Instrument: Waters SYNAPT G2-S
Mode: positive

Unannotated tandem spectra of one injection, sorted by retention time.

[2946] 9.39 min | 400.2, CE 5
mass <- c(341.1, 400.2, 316.0, 379.4, 143.3, 85.2, 362.4, 169.0, 211.1, 380.8, 358.2, 86.4, 210.2, 85.0, 72.5, 309.1)
rel <- c(100, 64, 32, 24, 20, 17, 16, 15, 15, 14, 14, 12, 12, 11, 11, 11)

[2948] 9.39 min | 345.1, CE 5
mass <- c(345.1, 256.1, 241.0, 345.4, 220.3, 271.1, 230.1, 256.7, 299.1, 344.9, 257.1, 345.1)
rel <- c(100, 2, 2, 2, 2, 1, 1, 1, 1, 1, 1, 1)

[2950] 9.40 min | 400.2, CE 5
mass <- c(151.9, 352.8, 341.1, 341.4, 237.1, 341.1, 150.5)
rel <- c(100, 92, 86, 73, 67, 57, 43)

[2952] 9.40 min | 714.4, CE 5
mass <- c(714.4, 234.5, 399.2, 306.6, 359.9, 604.2, 519.2, 401.2, 321.7, 355.2, 82.6, 223.5, 400.2, 112.3, 133.1, 599.1, 544.3, 636.1)
rel <- c(100, 52, 51, 49, 46, 37, 36, 36, 34, 34, 33, 33, 31, 29, 29, 28, 27, 27)

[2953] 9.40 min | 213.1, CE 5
mass <- c(213.1, 209.7, 97.1, 206.6, 61.1, 213.5, 129.7, 109.2, 213.1, 103.7, 145.1, 138.9)
rel <- c(100, 67, 31, 30, 28, 28, 24, 22, 22, 21, 21, 19)

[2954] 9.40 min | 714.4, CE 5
mass <- c(714.4, 190.3, 714.4, 399.2, 660.0, 89.3, 401.2, 278.1, 385.0, 696.9, 198.8, 693.1, 447.4, 542.4, 660.2, 448.4, 553.5, 59.9)
rel <- c(100, 47, 38, 34, 34, 29, 29, 27, 25, 25, 21, 21, 20, 20, 20, 19, 18, 16)

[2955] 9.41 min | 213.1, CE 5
mass <- c(213.2, 71.3, 193.5, 213.1, 207.2, 192.7, 200.7, 71.0, 213.1, 70.9)
rel <- c(100, 31, 26, 19, 18, 17, 16, 15, 12, 11)

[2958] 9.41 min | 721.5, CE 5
mass <- c(78.8, 338.2, 280.2, 437.3, 279.2, 162.9, 190.5, 337.0, 112.9, 653.5, 108.4, 378.9, 374.3, 99.3, 350.1, 705.4, 134.8, 158.4)
rel <- c(100, 95, 76, 74, 73, 69, 69, 67, 66, 64, 60, 56, 55, 53, 53, 53, 52, 52)

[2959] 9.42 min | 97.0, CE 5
mass <- c(63.8, 51.5, 94.4)
rel <- c(100, 78, 44)

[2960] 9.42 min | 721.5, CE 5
mass <- c(279.2, 610.5, 120.6, 721.5, 338.2, 613.6, 473.8, 523.5, 279.2, 408.2, 657.2, 97.9, 176.0, 416.0, 173.6, 661.1, 297.7, 207.7)
rel <- c(100, 74, 54, 50, 46, 44, 42, 39, 37, 34, 34, 33, 31, 31, 30, 30, 28, 26)

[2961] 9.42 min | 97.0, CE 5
mass <- c(92.7, 70.0)
rel <- c(100, 66)

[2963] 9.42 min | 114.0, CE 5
mass <- c(86.6, 76.8, 52.1, 58.1, 91.3, 73.5, 68.1, 88.0, 65.2, 98.4, 106.8, 99.2, 114.1, 63.4, 55.2, 58.7, 79.4, 56.9)
rel <- c(100, 89, 83, 76, 67, 62, 54, 52, 51, 51, 51, 49, 49, 42, 40, 38, 38, 36)

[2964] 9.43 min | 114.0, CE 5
mass <- c(105.0, 114.1)
rel <- c(100, 92)

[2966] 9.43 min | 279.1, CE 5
mass <- c(279.1, 201.0, 279.2, 59.9, 279.2, 123.6, 95.9, 167.4, 79.1, 124.6, 252.6, 268.3, 125.0, 174.9, 238.3, 109.8, 132.4, 136.9)
rel <- c(100, 12, 12, 8, 8, 6, 6, 6, 5, 5, 5, 5, 5, 5, 5, 4, 4, 4)

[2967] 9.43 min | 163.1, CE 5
mass <- c(137.0, 163.1, 105.0, 72.8, 106.0, 77.0, 112.4)
rel <- c(100, 89, 52, 37, 27, 20, 20)

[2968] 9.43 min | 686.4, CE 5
mass <- c(686.4, 456.0, 207.2, 686.4, 518.8, 555.3, 440.4, 676.6, 609.9, 283.9, 626.9, 614.0, 371.2, 243.5, 501.9, 155.1)
rel <- c(100, 66, 38, 37, 31, 29, 28, 28, 25, 22, 22, 20, 17, 15, 15, 14)

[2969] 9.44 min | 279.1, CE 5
mass <- c(279.1, 201.0, 201.1, 114.2, 279.2, 144.1, 279.3, 131.7, 202.0, 234.9, 118.7, 274.2, 237.9, 163.0, 141.4, 185.6)
rel <- c(100, 22, 10, 5, 4, 3, 3, 3, 3, 3, 2, 2, 2, 2, 2, 2)

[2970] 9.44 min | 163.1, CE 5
mass <- c(147.1, 79.0, 105.0, 102.4, 145.0, 105.0, 163.1, 135.1, 139.1, 125.0)
rel <- c(100, 97, 88, 76, 74, 66, 50, 44, 44, 41)

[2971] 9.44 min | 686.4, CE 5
mass <- c(686.4, 672.2, 505.3, 526.2, 102.1, 372.2, 445.4, 468.1, 561.0, 513.2, 647.7, 686.4)
rel <- c(100, 94, 45, 44, 41, 39, 36, 34, 33, 30, 27, 25)

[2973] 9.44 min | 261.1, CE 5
mass <- c(261.1, 261.1, 54.8, 54.8, 115.1, 204.0, 243.0, 54.6, 101.4, 194.3, 59.3, 174.6, 98.0, 53.2, 95.3, 261.2, 215.0, 256.8)
rel <- c(100, 35, 29, 27, 20, 20, 15, 14, 14, 14, 14, 14, 13, 12, 12, 12, 12, 11)

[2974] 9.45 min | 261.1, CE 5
mass <- c(261.1, 112.9, 57.7, 244.2, 62.1, 162.1, 172.7, 172.1, 220.8)
rel <- c(100, 11, 10, 7, 7, 6, 5, 5, 5)

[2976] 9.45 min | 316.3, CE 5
mass <- c(316.3, 257.2, 85.0, 258.2, 316.3, 155.1)
rel <- c(100, 3, 3, 1, 1, 1)

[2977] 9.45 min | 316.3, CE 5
mass <- c(316.3, 85.0, 257.2, 155.1, 144.1)
rel <- c(100, 3, 3, 1, 1)

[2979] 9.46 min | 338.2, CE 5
mass <- c(279.2, 338.2, 165.9, 208.2, 142.1, 103.8, 320.3, 207.5, 338.3, 107.0, 246.4, 128.4, 142.3, 266.7, 279.2, 83.8, 99.7, 63.1)
rel <- c(100, 70, 38, 29, 29, 27, 27, 25, 24, 23, 22, 21, 21, 21, 21, 21, 21, 19)

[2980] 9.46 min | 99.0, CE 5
mass <- c(63.2, 60.7)
rel <- c(100, 91)

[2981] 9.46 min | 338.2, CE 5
mass <- c(126.7, 338.2, 286.0, 277.2, 321.6, 233.9, 338.2, 283.1, 251.2, 279.2, 280.9, 281.1, 107.0)
rel <- c(100, 48, 25, 20, 20, 17, 17, 16, 14, 13, 11, 11, 10)

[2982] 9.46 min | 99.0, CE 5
mass <- c(68.1, 66.9, 72.3, 79.0)
rel <- c(100, 96, 80, 53)

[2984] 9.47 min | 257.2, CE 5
mass <- c(104.8, 58.8, 98.0, 51.5, 63.9, 240.6, 104.9, 131.2, 112.7, 128.1, 97.1, 119.0, 126.6, 78.1, 94.1, 162.0, 226.8, 115.4)
rel <- c(100, 93, 84, 61, 59, 59, 55, 54, 48, 48, 46, 46, 43, 42, 41, 39, 39, 36)

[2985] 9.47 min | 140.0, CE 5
mass <- c(101.0, 98.0, 99.0, 98.6, 98.0, 99.9, 101.7)
rel <- c(100, 82, 53, 52, 42, 24, 24)

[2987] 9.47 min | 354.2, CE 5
mass <- c(229.7, 238.9, 255.2, 354.3, 288.9, 337.0, 100.6, 104.5)
rel <- c(100, 88, 82, 62, 56, 56, 53, 41)
